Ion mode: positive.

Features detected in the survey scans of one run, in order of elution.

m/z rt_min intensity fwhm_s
113.966 11.86 2.6e1 5
497.308 11.87 3.0e1 3
100.516 11.87 2.4e1 4
490.237 11.87 2.0e1 3
489.120 11.88 3.0e1 3
489.227 11.89 6.2e1 9
507.243 11.89 3.6e1 7
184.988 11.89 3.1e1 4
100.018 11.91 1.4e1 11
434.221 11.92 3.7e1 3
507.251 11.92 3.4e1 9
110.023 11.92 3.0e1 13
115.972 11.92 2.4e1 6
415.199 11.93 4.5e1 6
484.348 11.95 1.8e1 5
139.991 11.96 4.5e1 13
261.216 11.97 3.9e1 11
158.002 11.97 2.7e1 5
336.257 11.97 6.1e1 3
455.191 11.97 4.7e1 7
489.132 11.98 2.5e1 5
182.962 11.99 1.9e1 4
440.343 12.00 1.9e1 4
415.195 12.01 4.5e1 4
184.987 12.01 3.5e1 7
111.525 12.01 3.2e1 27
380.321 12.02 2.3e1 4
445.288 12.03 2.4e1 4
158.007 12.03 2.0e1 4
141.000 12.03 1.6e1 6
357.252 12.03 5.0e1 8
424.329 12.03 2.0e1 6
597.279 12.04 1.6e1 3
337.255 12.05 1.7e1 3
476.243 12.06 1.8e1 5
396.314 12.06 1.7e1 7
112.522 12.07 2.6e1 10
110.021 12.07 2.4e1 9
277.175 12.08 6.0e1 4
139.993 12.08 3.4e1 5
115.970 12.08 2.7e1 10
484.359 12.08 2.0e1 3
130.968 12.08 1.8e1 6
498.322 12.10 8.2e1 5
401.271 12.11 4.2e1 3
139.989 12.11 3.9e1 3
128.956 12.12 2.7e1 4
366.297 12.12 1.9e1 4
456.264 12.13 2.4e1 3
410.334 12.13 1.7e1 3
379.285 12.13 1.5e1 8
415.207 12.15 2.5e1 5
579.259 12.16 7.6e1 6
115.968 12.16 2.4e1 5
380.324 12.16 2.0e1 4
262.133 12.16 2.0e1 5
518.287 12.17 4.2e1 7
143.963 12.17 3.6e1 9
115.973 12.19 2.3e1 5
182.964 12.21 2.2e1 6
480.283 12.22 3.8e1 13
113.020 12.22 1.7e1 36
130.969 12.24 1.6e1 3
597.262 12.24 3.4e1 16
433.211 12.25 4.4e1 11
524.328 12.25 2.7e1 5
335.245 12.27 6.1e1 5
518.289 12.27 3.7e1 3
128.954 12.27 1.6e1 7
158.965 12.28 4.3e1 9
580.265 12.30 2.4e1 3
433.218 12.30 4.9e1 7
115.971 12.32 2.6e1 7
455.194 12.32 2.0e1 6
158.000 12.32 2.0e1 6
186.961 12.33 3.0e1 7
337.267 12.33 2.0e1 6
335.250 12.34 6.3e1 4
182.964 12.34 2.5e1 3
336.247 12.35 1.5e1 9
336.257 12.35 1.4e1 3
111.522 12.39 4.0e1 6
110.023 12.40 2.7e1 20
158.004 12.40 2.6e1 31
140.998 12.40 2.5e1 12
101.074 12.40 1.5e1 5
143.960 12.42 3.8e1 4
158.968 12.42 3.6e1 3
184.985 12.42 3.4e1 5
113.971 12.44 2.8e1 6
269.221 12.45 2.9e1 4
480.282 12.46 8.1e1 13
481.278 12.46 2.3e1 7
115.970 12.47 2.7e1 4
433.212 12.47 2.6e1 6
158.964 12.48 3.9e1 3
117.964 12.49 1.6e1 5
165.991 12.50 1.5e1 7
113.021 12.55 2.3e1 26
141.988 12.55 2.0e1 5
481.277 12.56 2.1e1 4
113.968 12.57 3.3e1 23
149.024 12.57 2.9e1 10
115.969 12.57 2.9e1 4
111.524 12.60 4.2e1 46
149.028 12.60 3.1e1 9
113.019 12.62 2.4e1 5
158.007 12.62 2.0e1 10
433.218 12.64 1.6e1 6
115.972 12.65 2.6e1 2
283.200 12.68 2.1e1 3
588.324 12.71 4.2e1 6
115.969 12.71 2.8e1 9
546.289 12.72 3.3e1 12
110.022 12.74 2.8e1 27
622.324 12.75 2.4e1 4
223.987 12.76 1.8e1 4
113.019 12.77 2.4e1 14
113.970 12.79 2.8e1 21
140.997 12.80 3.0e1 5
491.254 12.80 2.7e1 5
145.958 12.81 1.7e1 4
158.008 12.81 1.6e1 3
158.963 12.85 3.7e1 11
491.248 12.85 2.9e1 4
115.970 12.85 2.8e1 5
112.522 12.87 2.7e1 42
509.255 12.88 7.3e1 10
139.991 12.88 5.8e1 45
111.523 12.90 4.4e1 6
491.242 12.93 4.9e1 4
223.989 12.93 1.8e1 5
143.965 12.94 3.5e1 6
145.955 12.94 1.9e1 5
580.301 12.94 1.5e1 6
128.955 12.95 1.5e1 21
139.991 12.96 5.6e1 8
335.243 12.96 4.1e1 16
182.965 12.96 2.8e1 6
891.465 12.96 2.5e1 5
659.319 12.98 3.9e1 8
491.248 12.98 3.8e1 8
182.960 12.98 2.6e1 5
112.520 12.98 2.2e1 13
622.329 12.98 1.6e1 4
873.446 12.99 7.9e1 5
588.324 12.99 3.2e1 4
115.971 12.99 3.0e1 23
243.878 12.99 2.1e1 4
241.880 12.99 1.7e1 8
473.241 13.01 3.3e1 11
926.352 13.01 1.8e1 5
533.377 13.02 1.6e1 5
339.270 13.02 1.5e1 7
338.259 13.03 6.5e1 13
100.017 13.03 1.5e1 23
101.512 13.03 1.4e1 4
143.963 13.04 4.7e1 53
223.980 13.04 2.2e1 4
271.077 13.05 1.8e1 7
975.374 13.05 1.5e1 2
550.373 13.06 4.7e1 4
533.389 13.06 1.9e1 4
712.417 13.07 5.5e1 7
113.022 13.07 2.0e1 6
545.346 13.07 2.5e1 7
466.693 13.07 2.1e1 6
335.247 13.08 4.2e1 11
186.980 13.08 3.1e1 5
464.193 13.08 2.1e1 9
890.480 13.09 8.0e1 11
896.428 13.09 6.6e1 9
465.685 13.09 3.8e1 6
595.263 13.09 2.3e1 5
271.183 13.09 1.9e1 4
353.252 13.10 7.3e1 10
101.075 13.10 1.6e1 16
110.024 13.11 2.3e1 14
125.973 13.11 1.5e1 3
140.999 13.12 2.8e1 5
682.294 13.12 1.7e1 3
182.969 13.12 2.8e1 4
418.222 13.13 2.8e1 5
184.982 13.14 4.6e1 5
186.985 13.14 2.5e1 4
141.961 13.14 1.9e1 3
338.261 13.15 7.9e1 5
869.418 13.15 3.3e1 4
335.135 13.15 1.5e1 4
113.968 13.18 2.2e1 10
158.962 13.19 2.9e1 6
261.216 13.19 2.8e1 9
140.995 13.21 2.7e1 3
184.986 13.23 5.1e1 13
869.415 13.23 4.6e1 7
492.145 13.23 2.9e1 5
158.967 13.24 2.7e1 5
112.523 13.25 2.9e1 16
264.230 13.26 1.6e1 7
493.137 13.27 3.9e1 3
110.022 13.27 2.2e1 5
339.265 13.28 2.6e1 13
263.228 13.29 5.7e1 7
870.422 13.29 2.6e1 10
537.167 13.29 1.8e1 2
409.068 13.29 1.8e1 3
269.959 13.29 1.7e1 4
971.350 13.32 1.8e1 2
139.990 13.33 5.4e1 3
335.248 13.33 2.5e1 5
488.149 13.33 2.2e1 4
353.249 13.34 7.1e1 7
184.982 13.34 4.2e1 5
110.023 13.34 2.2e1 22
101.077 13.35 2.1e1 7
538.174 13.35 1.9e1 4
165.986 13.35 1.4e1 4
973.372 13.36 2.3e1 7
591.063 13.37 1.5e1 3
711.175 13.37 1.4e1 4
918.447 13.38 4.1e1 11
313.257 13.38 3.2e1 4
113.968 13.39 2.0e1 10
335.244 13.40 2.5e1 9
939.428 13.40 1.9e1 6
353.256 13.40 6.8e1 6
101.075 13.40 2.3e1 8
186.980 13.40 2.0e1 5
270.085 13.41 7.2e1 7
917.444 13.41 7.1e1 13
711.152 13.41 3.6e1 5
473.243 13.41 2.7e1 5
537.162 13.42 3.7e1 3
336.313 13.42 3.1e1 6
506.220 13.43 7.6e1 4
639.088 13.43 2.3e1 3
991.445 13.44 1.8e1 3
304.965 13.45 4.1e1 7
467.234 13.45 2.1e1 3
313.251 13.45 4.4e1 5
538.153 13.45 2.8e1 9
223.984 13.46 1.9e1 8
531.230 13.46 1.9e1 5
948.430 13.46 1.8e1 4
540.644 13.46 1.7e1 5
449.225 13.47 2.2e1 4
291.602 13.48 3.3e1 4
685.066 13.48 1.9e1 5
300.963 13.49 3.1e1 6
509.257 13.49 3.0e1 7
271.086 13.50 4.4e1 7
1023.358 13.50 4.3e1 7
464.193 13.50 1.6e1 3
336.302 13.50 3.1e1 6
145.959 13.50 1.8e1 4
304.962 13.51 5.0e1 5
988.434 13.51 4.5e1 2
1504.585 13.52 2.1e1 4
484.243 13.53 5.3e1 7
685.086 13.53 2.4e1 5
521.189 13.53 1.6e1 3
947.458 13.55 3.5e1 6
888.452 13.55 2.0e1 3
529.355 13.56 3.3e1 4
540.158 13.56 6.9e1 12
112.519 13.56 2.6e1 10
1020.384 13.56 2.2e1 7
641.070 13.56 1.9e1 3
579.156 13.56 1.7e1 8
893.416 13.57 6.3e1 11
271.090 13.57 5.2e1 5
435.217 13.57 2.3e1 3
1122.290 13.57 1.5e1 6
537.157 13.58 5.2e1 9
184.983 13.58 3.9e1 5
511.196 13.59 7.8e1 16
158.967 13.59 2.4e1 3
781.268 13.59 2.0e1 7
989.434 13.59 1.9e1 6
578.156 13.60 4.5e1 21
685.075 13.60 2.1e1 7
939.420 13.60 1.9e1 7
1018.363 13.60 1.8e1 8
540.152 13.61 7.9e1 4
304.967 13.61 4.5e1 9
947.435 13.61 3.9e1 10
1021.370 13.61 8.2e1 10
537.164 13.61 5.2e1 9
491.247 13.61 3.5e1 8
140.999 13.61 2.8e1 7
313.253 13.62 5.1e1 6
291.102 13.62 3.6e1 17
542.153 13.62 3.3e1 12
141.979 13.62 3.2e1 3
449.226 13.62 3.0e1 4
641.075 13.62 1.8e1 4
709.165 13.62 1.6e1 9
271.085 13.63 5.2e1 8
512.191 13.63 4.0e1 14
639.076 13.63 3.5e1 7
1504.583 13.63 1.5e1 4
338.271 13.64 3.1e1 5
300.964 13.64 3.1e1 5
511.690 13.64 3.1e1 7
101.078 13.64 1.9e1 2
780.767 13.64 1.7e1 6
538.158 13.65 2.9e1 7
140.996 13.65 2.8e1 3
418.234 13.65 2.6e1 4
338.265 13.65 2.5e1 6
145.953 13.65 1.8e1 3
290.602 13.66 8.3e1 4
917.447 13.66 5.8e1 8
291.600 13.66 3.4e1 6
510.194 13.66 2.1e1 10
115.965 13.66 2.0e1 4
537.153 13.67 4.7e1 7
435.223 13.67 3.1e1 5
918.444 13.67 3.3e1 7
277.209 13.68 3.2e1 7
113.019 13.68 2.5e1 38
333.121 13.68 2.1e1 6
113.967 13.68 1.4e1 12
536.153 13.69 3.5e1 6
182.961 13.69 2.7e1 5
511.705 13.69 1.8e1 5
449.223 13.70 1.5e1 2
284.907 13.72 1.5e1 3
112.522 13.73 3.4e1 31
142.990 13.73 2.3e1 5
117.965 13.74 1.5e1 3
100.514 13.75 5.6e1 109
580.165 13.76 2.0e1 4
263.231 13.77 3.8e1 20
115.969 13.77 3.4e1 32
335.240 13.77 1.5e1 10
545.359 13.78 2.8e1 5
491.131 13.78 2.0e1 4
184.986 13.78 4.8e1 11
457.210 13.80 3.2e1 4
182.964 13.81 3.1e1 8
144.982 13.83 1.5e1 6
143.965 13.83 5.6e1 24
158.962 13.83 1.9e1 8
100.016 13.83 1.7e1 15
337.258 13.84 7.1e1 5
142.994 13.84 2.1e1 5
245.876 13.84 2.1e1 4
241.884 13.84 1.6e1 9
539.155 13.86 2.5e1 5
141.985 13.89 4.9e1 8
141.001 13.89 3.6e1 7
110.022 13.89 2.0e1 14
457.207 13.91 2.8e1 4
337.263 13.93 5.8e1 3
243.882 13.93 3.8e1 4
111.524 13.96 5.5e1 49
182.961 13.96 3.4e1 5
158.968 13.98 1.6e1 4
311.255 14.00 3.2e1 4
115.970 14.01 2.8e1 10
140.998 14.02 3.8e1 10
184.985 14.03 7.4e1 23
112.519 14.03 3.3e1 3
485.085 14.04 7.9e1 3
143.962 14.04 5.5e1 12
269.170 14.04 1.7e1 3
445.097 14.05 5.3e1 7
245.220 14.05 3.6e1 4
446.091 14.05 2.1e1 5
111.523 14.05 5.8e1 8
243.877 14.05 3.9e1 7
486.080 14.05 3.1e1 7
371.079 14.05 2.5e1 8
113.971 14.05 1.4e1 10
182.967 14.06 3.2e1 3
487.080 14.06 2.9e1 6
139.992 14.07 6.9e1 9
509.154 14.07 1.5e1 5
355.266 14.08 7.5e1 5
110.023 14.08 1.7e1 13
571.433 14.09 2.0e1 4
223.985 14.11 3.3e1 14
689.382 14.11 2.6e1 4
355.270 14.11 6.3e1 4
332.133 14.11 4.4e1 6
112.522 14.11 3.5e1 12
301.202 14.11 1.5e1 4
243.205 14.12 4.6e1 3
443.310 14.12 1.6e1 4
610.325 14.13 4.6e1 6
309.090 14.13 2.4e1 3
262.215 14.13 1.9e1 7
947.449 14.13 1.9e1 5
100.015 14.13 1.4e1 2
333.135 14.14 7.1e1 7
182.961 14.14 2.8e1 5
223.167 14.14 2.4e1 4
109.109 14.15 3.1e1 7
123.120 14.15 2.3e1 5
